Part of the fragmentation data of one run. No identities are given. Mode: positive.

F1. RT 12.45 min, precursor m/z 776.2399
(147.0658, 92)
(149.0436, 138)
(167.0567, 123)
(223.0624, 401)
(224.0647, 128)
(225.0427, 219)
(266.9990, 200)
(281.0509, 324)
(282.0519, 106)
(285.0103, 360)
(286.0092, 135)
(297.0823, 165)
(299.0605, 514)
(300.0622, 135)
(301.0597, 103)
(341.0168, 237)
(355.0688, 810)
(356.0710, 241)
(357.0681, 111)
(359.0282, 284)
(360.0285, 152)
(361.0238, 95)
(371.1014, 999)
(372.1024, 394)
(373.0978, 172)
(389.1101, 129)
(429.0883, 228)
(430.0912, 110)
(431.0871, 91)
(445.1198, 540)
(446.1180, 152)
(447.1167, 117)
(503.1063, 183)
(504.1046, 102)
(519.1371, 108)
(776.2303, 208)

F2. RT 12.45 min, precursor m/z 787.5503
(111.0315, 49)
(146.1229, 41)
(148.1223, 50)
(174.1257, 49)
(191.1093, 57)
(232.1317, 49)
(306.1316, 73)
(323.1639, 108)
(327.1384, 45)
(355.0721, 45)
(593.4221, 45)
(615.3979, 54)
(727.5223, 125)
(728.5199, 50)
(772.7141, 59)
(774.5396, 49)
(783.1800, 256)
(784.1857, 999)
(785.1841, 634)
(787.5409, 329)

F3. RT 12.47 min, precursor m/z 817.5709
(538.2579, 494)
(539.2644, 999)
(540.2681, 348)
(541.2739, 96)
(814.5581, 43)
(815.5644, 51)
(817.5632, 868)

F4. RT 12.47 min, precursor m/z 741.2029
(147.0646, 95)
(149.0434, 200)
(165.0976, 90)
(167.0547, 256)
(207.0305, 105)
(221.0848, 235)
(223.0788, 82)
(225.0429, 203)
(239.0969, 168)
(240.0948, 86)
(281.0506, 505)
(282.0498, 214)
(283.0435, 86)
(299.0616, 999)
(300.0634, 220)
(301.0601, 282)
(326.9719, 100)
(341.0172, 122)
(342.0183, 99)
(342.9904, 93)
(344.9785, 167)
(355.0712, 217)
(356.0695, 133)
(357.0660, 86)
(359.0290, 323)
(360.0275, 187)
(415.0396, 124)
(416.0439, 82)
(429.0877, 467)
(430.0877, 230)
(431.0907, 127)
(445.1194, 82)
(503.1084, 793)
(504.1095, 304)
(505.1046, 346)
(506.1075, 120)

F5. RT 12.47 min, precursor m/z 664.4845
(123.0773, 47)
(150.0881, 44)
(232.1404, 54)
(233.1421, 46)
(234.1442, 59)
(242.1070, 66)
(256.1008, 44)
(260.1228, 71)
(278.1392, 70)
(283.2616, 40)
(310.2869, 69)
(311.2932, 64)
(324.1445, 58)
(334.1938, 57)
(336.2326, 49)
(372.2591, 54)
(380.2008, 153)
(390.2686, 53)
(436.2673, 76)
(440.2234, 53)
(446.3411, 40)
(492.3414, 58)
(550.3687, 58)
(552.3513, 183)
(553.3652, 54)
(564.5240, 45)
(567.5535, 55)
(643.3562, 51)
(648.6705, 46)
(661.4212, 57)
(661.4880, 163)
(661.5326, 72)
(662.4431, 60)
(662.4856, 166)
(662.6062, 54)
(664.4758, 999)

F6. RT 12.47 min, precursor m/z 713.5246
(122.0962, 72)
(133.1025, 60)
(146.1159, 106)
(229.1117, 76)
(236.1489, 108)
(241.1228, 81)
(270.1003, 70)
(284.1664, 81)
(294.1342, 60)
(307.0828, 76)
(332.1696, 80)
(368.2036, 59)
(424.2675, 51)
(461.2812, 57)
(474.3806, 56)
(551.5435, 77)
(554.4010, 129)
(555.4089, 60)
(569.4424, 51)
(572.4857, 77)
(582.4011, 62)
(602.3577, 55)
(663.4976, 84)
(666.4334, 55)
(678.6234, 108)
(709.6198, 93)
(710.1249, 59)
(710.4154, 53)
(710.5496, 72)
(710.6607, 59)
(711.1321, 64)
(711.4949, 94)
(711.5458, 97)
(711.6163, 84)
(713.5164, 999)

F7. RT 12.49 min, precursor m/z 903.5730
(303.1234, 68)
(331.1152, 72)
(349.1299, 171)
(360.1843, 57)
(388.1714, 74)
(406.1885, 96)
(469.3290, 56)
(503.2466, 314)
(504.2518, 148)
(521.2560, 168)
(522.2615, 169)
(537.2514, 297)
(538.2571, 759)
(539.2603, 292)
(547.2349, 112)
(565.2454, 673)
(566.2481, 225)
(581.2784, 236)
(582.2753, 166)
(606.2469, 132)
(607.2546, 288)
(608.2595, 126)
(624.2519, 58)
(625.2667, 915)
(626.2698, 367)
(627.2769, 80)
(786.5120, 70)
(842.5670, 118)
(843.5824, 68)
(846.5336, 84)
(885.5552, 131)
(886.5514, 65)
(887.5695, 60)
(900.5863, 127)
(901.5949, 65)
(903.5666, 999)

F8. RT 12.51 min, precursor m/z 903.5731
(303.1231, 43)
(331.1154, 50)
(349.1284, 51)
(466.2310, 46)
(494.2646, 43)
(503.2447, 241)
(504.2491, 117)
(521.2543, 101)
(522.2606, 68)
(537.2507, 351)
(538.2583, 713)
(539.2589, 165)
(540.2619, 50)
(547.2303, 43)
(565.2458, 670)
(566.2477, 224)
(567.2515, 106)
(579.2589, 35)
(581.2752, 112)
(582.2786, 97)
(606.2490, 57)
(607.2550, 307)
(608.2573, 105)
(624.2567, 93)
(625.2664, 823)
(626.2687, 341)
(627.2767, 107)
(842.5755, 87)
(843.5807, 39)
(845.5329, 37)
(885.5531, 148)
(886.5588, 55)
(887.5540, 34)
(900.5865, 46)
(901.5941, 46)
(903.5652, 999)

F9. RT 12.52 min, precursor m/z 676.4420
(128.1134, 32)
(146.1191, 33)
(150.1314, 32)
(178.1210, 31)
(190.1249, 122)
(273.1026, 43)
(279.1337, 42)
(290.2538, 49)
(337.2221, 51)
(338.2230, 53)
(340.2351, 38)
(352.2249, 46)
(391.2726, 32)
(405.3349, 34)
(481.3039, 37)
(525.3158, 43)
(575.5059, 38)
(620.3797, 102)
(621.3759, 47)
(622.3774, 41)
(633.3560, 38)
(642.4133, 72)
(659.4292, 60)
(659.6030, 33)
(660.4080, 51)
(672.4444, 33)
(672.6295, 51)
(673.4592, 62)
(673.5452, 47)
(673.5751, 72)
(673.6212, 48)
(674.4336, 32)
(674.5277, 44)
(674.5658, 102)
(674.6617, 67)
(676.4348, 999)

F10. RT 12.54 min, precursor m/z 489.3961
(388.3616, 40)
(486.3451, 35)
(487.3117, 100)
(487.3785, 101)
(489.3917, 999)

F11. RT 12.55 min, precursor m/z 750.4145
(146.1192, 129)
(147.0450, 43)
(214.1213, 40)
(230.1638, 79)
(653.3233, 55)
(693.3449, 107)
(696.3560, 47)
(707.3597, 40)
(708.8810, 46)
(709.3799, 999)
(710.3853, 442)
(711.3773, 579)
(712.3753, 182)
(713.3859, 79)
(746.5304, 49)
(747.4246, 50)
(747.4982, 48)
(747.5333, 116)
(747.5963, 47)
(748.4966, 78)
(748.5368, 70)
(748.6881, 48)

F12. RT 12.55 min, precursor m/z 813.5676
(122.0982, 77)
(146.1142, 88)
(259.0906, 133)
(261.1638, 64)
(274.1436, 94)
(277.1157, 70)
(287.0931, 85)
(287.1582, 79)
(301.7256, 67)
(302.1437, 63)
(305.1023, 167)
(305.1544, 71)
(323.1168, 256)
(325.1179, 84)
(362.1671, 101)
(380.1663, 70)
(486.2974, 64)
(486.9599, 67)
(535.2586, 69)
(538.2593, 321)
(539.2629, 999)
(540.2699, 176)
(597.4120, 81)
(642.4064, 93)
(644.4281, 67)
(703.4297, 64)
(704.4352, 77)
(753.5389, 213)
(754.5289, 74)
(756.5405, 163)
(759.5037, 70)
(765.6334, 65)
(810.5529, 78)
(811.5342, 98)
(811.5975, 101)
(813.5633, 616)

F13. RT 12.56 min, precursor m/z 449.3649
(141.1619, 40)
(149.0222, 188)
(150.0265, 39)
(167.0353, 33)
(194.1528, 35)
(222.1495, 30)
(265.2418, 43)
(304.1966, 44)
(307.1886, 35)
(407.3362, 42)
(446.4020, 31)
(447.3084, 34)
(449.3593, 999)

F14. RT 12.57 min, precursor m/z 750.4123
(406.3351, 53)
(653.3209, 47)
(693.3455, 84)
(695.3511, 44)
(709.3788, 999)
(710.3823, 421)
(710.4930, 49)
(711.3800, 683)
(712.3825, 201)
(747.4390, 45)
(747.5107, 68)
(747.6584, 62)

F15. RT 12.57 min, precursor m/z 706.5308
(118.1239, 92)
(146.1176, 115)
(147.1230, 69)
(165.0877, 64)
(260.1259, 97)
(262.1464, 80)
(278.1325, 83)
(288.1170, 85)
(306.1355, 221)
(316.1165, 70)
(324.1451, 207)
(326.1543, 88)
(334.1258, 81)
(352.1372, 111)
(370.1584, 139)
(371.1559, 158)
(374.2731, 70)
(418.2546, 79)
(431.2569, 60)
(438.2830, 96)
(460.3212, 88)
(482.2755, 213)
(483.2699, 111)
(548.3799, 80)
(590.3751, 61)
(594.3860, 225)
(595.4088, 62)
(663.5402, 58)
(687.7141, 81)
(702.5103, 93)
(702.6961, 81)
(703.5021, 286)
(703.7215, 62)
(704.5028, 139)
(704.7075, 118)
(706.5212, 999)

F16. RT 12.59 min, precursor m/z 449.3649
(141.1627, 52)
(149.0208, 92)
(187.0389, 70)
(193.1200, 50)
(222.1505, 48)
(446.3846, 47)
(447.3459, 67)
(449.3594, 999)

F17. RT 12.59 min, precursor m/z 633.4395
(95.0446, 424)
(128.0577, 410)
(146.1186, 280)
(167.0734, 280)
(170.1139, 273)
(177.0905, 431)
(182.2003, 410)
(207.1024, 381)
(298.1788, 288)
(337.1204, 410)
(352.1708, 374)
(374.1978, 431)
(409.1848, 927)
(410.1819, 503)
(426.2547, 288)
(465.2475, 474)
(521.3062, 948)
(522.3095, 446)
(523.3221, 467)
(577.3525, 273)
(591.4561, 999)
(593.4804, 323)
(595.4693, 366)
(610.4481, 474)
(616.5879, 273)
(629.4998, 359)
(630.3961, 453)
(630.4642, 424)
(630.5729, 668)
(631.4232, 690)
(631.4641, 848)
(631.4930, 927)
(631.5772, 503)

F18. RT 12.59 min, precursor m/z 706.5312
(146.1182, 61)
(179.1010, 56)
(216.1436, 57)
(256.1099, 69)
(257.2334, 63)
(262.1466, 111)
(279.1792, 71)
(297.0997, 72)
(306.1327, 245)
(307.1322, 91)
(324.1402, 135)
(326.1432, 67)
(334.1281, 148)
(369.2438, 72)
(370.1464, 85)
(372.1577, 97)
(372.2575, 77)
(436.2675, 60)
(437.2722, 55)
(441.3874, 57)
(471.3608, 69)
(482.2728, 223)
(483.2751, 61)
(594.3945, 163)
(595.4043, 226)
(596.4090, 63)
(669.5075, 54)
(702.4904, 57)
(702.5427, 89)
(703.4296, 55)
(703.4959, 125)
(703.6850, 99)
(704.5001, 192)
(704.6196, 72)
(704.6912, 101)
(706.5212, 999)

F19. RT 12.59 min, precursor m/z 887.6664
(133.0682, 71)
(253.1996, 72)
(363.2645, 75)
(447.3109, 50)
(520.2292, 58)
(548.2575, 82)
(549.5430, 47)
(550.2460, 114)
(563.2520, 49)
(565.2303, 64)
(577.3676, 72)
(591.2599, 156)
(592.2584, 69)
(593.2466, 102)
(607.2618, 51)
(609.2619, 106)
(775.5267, 146)
(776.5397, 101)
(827.5545, 67)
(828.5945, 58)
(845.5580, 47)
(884.5804, 86)
(884.7567, 55)
(885.5568, 94)
(885.6194, 96)
(887.6547, 999)

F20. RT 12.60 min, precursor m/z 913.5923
(103.0412, 96)
(212.1433, 60)
(239.1315, 88)
(347.0985, 85)
(360.2129, 81)
(389.2106, 67)
(400.1732, 60)
(418.1821, 144)
(449.3585, 126)
(470.2906, 95)
(565.2416, 67)
(591.2205, 78)
(591.2753, 101)
(607.2387, 127)
(625.2273, 76)
(635.2865, 124)
(639.2878, 87)
(657.3421, 217)
(659.4091, 79)
(660.3750, 180)
(661.3598, 60)
(855.5938, 147)
(909.5625, 82)
(909.6086, 84)
(910.6310, 74)
(911.5903, 181)
(911.6638, 67)
(911.7430, 147)
(913.5808, 999)

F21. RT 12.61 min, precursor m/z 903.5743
(503.2433, 175)
(504.2488, 72)
(521.2553, 98)
(522.2577, 37)
(537.2507, 213)
(538.2576, 490)
(539.2612, 152)
(540.2627, 37)
(547.2346, 27)
(565.2453, 412)
(566.2491, 180)
(567.2559, 37)
(581.2751, 135)
(582.2778, 41)
(606.2495, 63)
(607.2551, 206)
(608.2590, 81)
(624.2574, 49)
(625.2670, 626)
(626.2687, 279)
(627.2723, 57)
(799.5472, 28)
(885.5517, 86)
(886.5515, 56)
(903.5645, 999)

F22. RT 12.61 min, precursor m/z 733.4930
(149.1384, 27)
(207.1001, 57)
(223.0907, 35)
(233.0849, 36)
(235.0981, 72)
(236.1093, 30)
(279.0856, 139)
(280.0872, 32)
(281.1038, 39)
(297.0984, 54)
(347.2136, 31)
(361.2407, 36)
(363.2539, 33)
(449.2136, 45)
(462.2995, 32)
(509.2283, 72)
(521.4159, 33)
(547.2733, 30)
(561.3168, 29)
(561.3554, 85)
(566.2996, 28)
(569.3132, 33)
(618.3934, 31)
(621.3604, 129)
(622.3581, 139)
(623.3916, 58)
(673.4588, 46)
(674.4858, 37)
(675.4654, 37)
(715.6614, 29)
(730.5240, 59)
(730.6395, 33)
(731.5078, 42)
(731.5880, 40)
(731.7173, 29)
(733.4857, 999)

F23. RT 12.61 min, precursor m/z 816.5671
(244.1670, 64)
(259.0954, 89)
(263.0976, 69)
(265.1107, 72)
(277.1086, 89)
(279.1167, 70)
(283.1165, 108)
(287.0887, 146)
(289.1668, 79)
(305.0998, 232)
(306.1321, 64)
(316.1536, 99)
(323.1128, 391)
(324.1054, 149)
(334.1715, 78)
(344.1518, 70)
(362.1587, 233)
(379.1778, 122)
(380.1789, 107)
(465.2263, 64)
(536.2554, 72)
(538.2562, 434)
(539.2653, 537)
(540.2664, 231)
(587.3570, 68)
(644.4088, 81)
(647.3846, 136)
(648.3872, 86)
(756.5368, 240)
(757.5328, 121)
(759.4976, 168)
(760.5014, 118)
(761.4973, 108)
(813.5491, 123)
(814.5482, 281)
(816.5604, 999)

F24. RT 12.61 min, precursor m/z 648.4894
(95.0875, 77)
(107.0747, 62)
(135.1144, 67)
(146.1174, 82)
(175.1108, 124)
(185.0953, 93)
(186.0959, 73)
(188.1082, 149)
(190.1226, 216)
(226.1193, 162)
(230.1515, 93)
(258.1515, 76)
(286.1409, 467)
(287.1423, 93)
(304.1526, 97)
(351.1608, 98)
(378.2241, 185)
(379.2302, 75)
(406.2211, 91)
(407.2272, 84)
(424.2753, 94)
(434.2923, 126)
(519.3517, 77)
(527.4110, 66)
(574.4099, 75)
(591.3975, 136)
(607.4772, 90)
(611.5112, 131)
(645.3981, 82)
(645.4888, 113)
(645.6230, 89)
(645.9955, 61)
(646.4250, 97)
(646.4795, 134)
(646.5177, 84)
(648.4828, 999)

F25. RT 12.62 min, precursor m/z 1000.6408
(316.2214, 45)
(324.1911, 47)
(337.2068, 55)
(352.1819, 60)
(358.2027, 67)
(362.1782, 88)
(398.2007, 110)
(404.2091, 64)
(405.1997, 47)
(413.2712, 97)
(426.1895, 136)
(427.2059, 71)
(430.2213, 67)
(444.2014, 118)
(445.1174, 48)
(445.2080, 54)
(447.2135, 45)
(462.2115, 45)
(500.2750, 127)
(509.3813, 62)
(591.2582, 46)
(720.3604, 55)
(747.5182, 66)
(881.5965, 66)
(882.5979, 50)
(940.6027, 147)
(941.6115, 61)
(943.6242, 72)
(996.6545, 84)
(997.6564, 151)
(997.8232, 53)
(998.6807, 104)
(998.8041, 46)
(1000.6293, 999)

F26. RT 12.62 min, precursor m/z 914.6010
(118.1249, 46)
(165.1666, 52)
(233.1087, 47)
(293.1678, 53)
(321.1370, 37)
(335.2141, 48)
(336.1833, 53)
(355.1726, 74)
(360.1812, 53)
(363.1326, 58)
(400.1693, 44)
(418.1911, 144)
(507.2970, 40)
(508.3562, 47)
(549.2537, 58)
(552.2723, 56)
(606.2525, 48)
(625.2264, 107)
(631.3405, 43)
(638.3318, 48)
(639.3155, 53)
(657.3534, 80)
(659.3693, 110)
(660.3603, 83)
(660.7905, 49)
(683.4312, 51)
(743.4553, 38)
(854.5704, 73)
(855.5876, 121)
(856.5613, 60)
(856.6159, 50)
(858.5765, 62)
(911.5275, 38)
(911.6360, 88)
(912.6155, 102)
(914.5902, 999)

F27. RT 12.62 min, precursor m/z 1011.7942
(121.1037, 68)
(200.1063, 77)
(273.1529, 72)
(325.2790, 131)
(363.2560, 120)
(364.2592, 53)
(460.1930, 57)
(565.2443, 120)
(587.3879, 97)
(607.2529, 56)
(639.2695, 57)
(640.2842, 86)
(671.5221, 159)
(672.5234, 56)
(687.5229, 201)
(800.5406, 55)
(815.5216, 64)
(844.4569, 81)
(865.5452, 67)
(953.6346, 82)
(1009.6813, 120)
(1011.7838, 999)

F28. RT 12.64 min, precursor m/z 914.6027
(107.9313, 35)
(118.1286, 37)
(308.1658, 30)
(320.1991, 34)
(332.1869, 72)
(348.2026, 32)
(354.1625, 62)
(372.1784, 75)
(373.1861, 30)
(376.1793, 32)
(378.1899, 30)
(388.2491, 31)
(418.1847, 174)
(419.1878, 62)
(559.2640, 33)
(564.3740, 32)
(579.2796, 34)
(609.3896, 36)
(639.2722, 46)
(643.2302, 63)
(657.3526, 54)
(659.3546, 93)
(742.4410, 31)
(743.4483, 38)
(795.5952, 30)
(798.5102, 31)
(802.4688, 43)
(854.5568, 103)
(855.6099, 60)
(856.5817, 51)
(857.6268, 42)
(859.5305, 33)
(911.5997, 42)
(912.2626, 48)
(912.6349, 32)
(914.5948, 999)

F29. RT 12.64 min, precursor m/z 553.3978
(203.1788, 11)
(263.2017, 33)
(265.2523, 12)
(300.0528, 15)
(313.1804, 152)
(314.1828, 39)
(315.1808, 15)
(391.1800, 10)
(479.2539, 19)
(492.3884, 13)
(503.4201, 10)
(533.2830, 10)
(550.4119, 16)
(550.5171, 30)
(550.6273, 59)
(550.7987, 14)
(551.2528, 24)
(551.3617, 22)
(551.4114, 20)
(551.5168, 35)
(551.6279, 38)
(553.3919, 999)

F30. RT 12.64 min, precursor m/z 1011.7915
(311.1605, 77)
(341.3029, 73)
(640.2261, 49)
(671.5307, 122)
(672.5179, 90)
(687.5147, 83)
(688.5210, 193)
(934.6559, 74)
(956.6189, 57)
(1009.6017, 55)
(1011.7885, 999)

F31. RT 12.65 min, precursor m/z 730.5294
(146.1191, 77)
(189.0929, 85)
(207.1015, 274)
(215.0682, 55)
(217.0862, 67)
(219.0634, 56)
(233.0810, 166)
(234.0801, 70)
(235.0968, 169)
(251.0950, 124)
(261.0768, 236)
(279.0869, 999)
(280.0875, 147)
(297.0996, 230)
(298.1018, 78)
(335.2164, 65)
(353.1615, 165)
(409.2307, 75)
(449.2130, 112)
(505.2732, 142)
(506.2769, 88)
(509.2284, 58)
(539.3602, 87)
(561.3408, 321)
(562.3456, 151)
(617.4095, 98)
(618.3954, 107)
(621.3610, 273)
(622.3591, 71)
(666.5245, 78)
(667.5408, 77)
(673.4678, 471)
(674.4650, 253)
(727.5168, 76)
(728.5079, 160)
(730.5229, 506)

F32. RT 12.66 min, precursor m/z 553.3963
(263.1974, 10)
(312.1705, 9)
(313.1812, 157)
(314.1837, 20)
(315.1767, 12)
(550.6285, 31)
(551.4767, 8)
(551.6312, 12)
(553.3912, 999)

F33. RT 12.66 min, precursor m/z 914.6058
(286.1839, 68)
(308.1636, 43)
(314.1790, 53)
(326.1777, 41)
(332.1839, 50)
(333.1914, 49)
(336.1633, 83)
(354.1702, 110)
(360.1824, 66)
(361.1898, 55)
(372.1866, 67)
(373.1764, 41)
(379.1963, 40)
(385.1813, 48)
(400.1740, 56)
(400.2398, 41)
(418.1844, 165)
(419.1890, 59)
(474.2419, 45)
(503.2562, 52)
(580.2595, 56)
(593.2084, 45)
(744.4578, 46)
(795.5502, 57)
(796.7101, 41)
(802.4717, 78)
(833.6120, 39)
(854.5679, 106)
(854.7515, 51)
(855.5891, 76)
(856.5838, 100)
(857.5822, 48)
(911.6234, 46)
(912.5582, 52)
(912.6682, 65)
(914.5953, 999)

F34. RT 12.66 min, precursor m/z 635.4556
(105.8934, 63)
(108.0810, 85)
(128.1095, 52)
(205.1992, 51)
(282.2189, 57)
(321.1747, 55)
(409.1842, 89)
(410.1799, 57)
(465.2450, 75)
(467.2485, 55)
(521.3051, 137)
(523.3195, 183)
(524.3320, 120)
(579.3906, 75)
(591.4591, 58)
(597.5078, 65)
(620.6031, 57)
(631.4540, 41)
(632.5724, 59)
(632.6180, 49)
(633.3337, 54)
(633.4325, 999)
(633.5710, 48)
(635.4512, 801)

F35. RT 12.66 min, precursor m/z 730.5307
(146.1187, 83)
(161.0943, 94)
(187.0772, 96)
(188.0783, 67)
(189.0887, 206)
(195.1014, 68)
(205.0883, 109)
(207.1021, 259)
(217.0846, 146)
(233.0806, 271)
(235.0967, 321)
(251.0912, 132)
(261.0738, 116)
(279.0861, 925)
(280.0918, 153)
(297.0991, 328)
(298.1036, 73)
(353.1605, 196)
(354.1636, 88)
(393.1504, 69)
(449.2133, 134)
(505.2793, 94)
(509.2477, 92)
(561.3405, 504)
(562.3411, 119)
(617.3955, 69)
(618.3969, 117)
(621.3613, 309)
(622.3658, 124)
(673.4671, 518)
(674.4728, 211)
(675.4630, 85)
(727.5239, 91)
(728.5211, 195)
(728.6969, 85)
(730.5225, 999)

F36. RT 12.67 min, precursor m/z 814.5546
(129.1090, 169)
(212.1615, 161)
(228.1998, 141)
(259.0963, 305)
(277.1005, 164)
(287.0849, 240)
(293.1714, 347)
(294.1717, 178)
(298.1409, 155)
(305.0963, 483)
(305.1659, 161)
(320.1364, 262)
(323.1101, 200)
(334.1739, 178)
(338.1613, 229)
(362.1607, 161)
(380.1673, 192)
(391.2856, 169)
(430.2918, 240)
(477.3122, 181)
(536.2716, 322)
(538.2532, 406)
(539.2646, 999)
(540.2610, 347)
(541.2758, 144)
(594.3763, 215)
(617.3911, 166)
(644.4008, 248)
(645.4285, 206)
(704.4237, 144)
(706.5238, 215)
(752.5529, 175)
(755.5556, 203)
(756.5265, 217)
(811.5760, 327)
(812.6011, 257)

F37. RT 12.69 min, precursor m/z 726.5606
(146.1173, 482)
(158.0726, 247)
(158.8186, 259)
(209.0788, 318)
(221.0768, 287)
(237.0821, 243)
(243.0693, 378)
(251.0939, 295)
(261.0750, 235)
(279.0857, 629)
(330.1499, 243)
(340.2231, 287)
(353.1611, 290)
(354.1562, 251)
(380.3174, 322)
(409.2192, 263)
(439.3344, 247)
(467.3033, 227)
(474.3767, 243)
(539.3525, 358)
(545.3168, 295)
(554.3967, 438)
(616.3865, 215)
(617.3932, 227)
(618.3953, 780)
(619.4082, 398)
(651.4941, 326)
(666.5237, 999)
(722.6556, 350)
(723.4528, 263)
(723.5003, 235)
(723.6441, 275)
(724.5126, 223)
(724.6071, 334)
(724.6766, 299)
(726.5504, 302)

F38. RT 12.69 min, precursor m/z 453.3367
(143.0569, 61)
(163.0722, 59)
(187.0378, 473)
(188.0340, 43)
(451.2161, 75)
(453.3335, 999)

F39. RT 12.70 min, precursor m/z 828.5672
(118.1254, 64)
(122.0993, 170)
(128.1109, 53)
(146.1162, 111)
(282.1485, 78)
(283.1397, 56)
(284.1693, 55)
(302.1687, 98)
(303.1804, 50)
(306.1732, 69)
(307.1754, 55)
(309.2230, 66)
(313.1859, 50)
(321.1138, 75)
(328.1538, 87)
(329.1687, 51)
(332.2060, 102)
(334.1670, 176)
(348.1909, 70)
(350.1510, 51)
(374.1592, 88)
(375.1631, 64)
(378.3226, 87)
(553.2717, 77)
(656.4112, 54)
(657.4183, 97)
(659.4287, 72)
(716.4336, 115)
(768.5248, 130)
(770.5444, 72)
(771.5516, 51)
(772.5403, 61)
(824.5484, 50)
(825.5729, 91)
(826.7046, 53)
(828.5614, 999)

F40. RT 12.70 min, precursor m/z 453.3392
(187.0370, 557)
(188.0401, 95)
(189.0452, 24)
(205.0458, 26)
(453.3353, 999)

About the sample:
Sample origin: Cyanobacteria
MS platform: maXis
Preparation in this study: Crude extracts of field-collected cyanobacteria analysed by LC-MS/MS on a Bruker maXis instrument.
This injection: material: field-collected marine cyanobacteria crude extract; method: maXis LC-MS/MS
Data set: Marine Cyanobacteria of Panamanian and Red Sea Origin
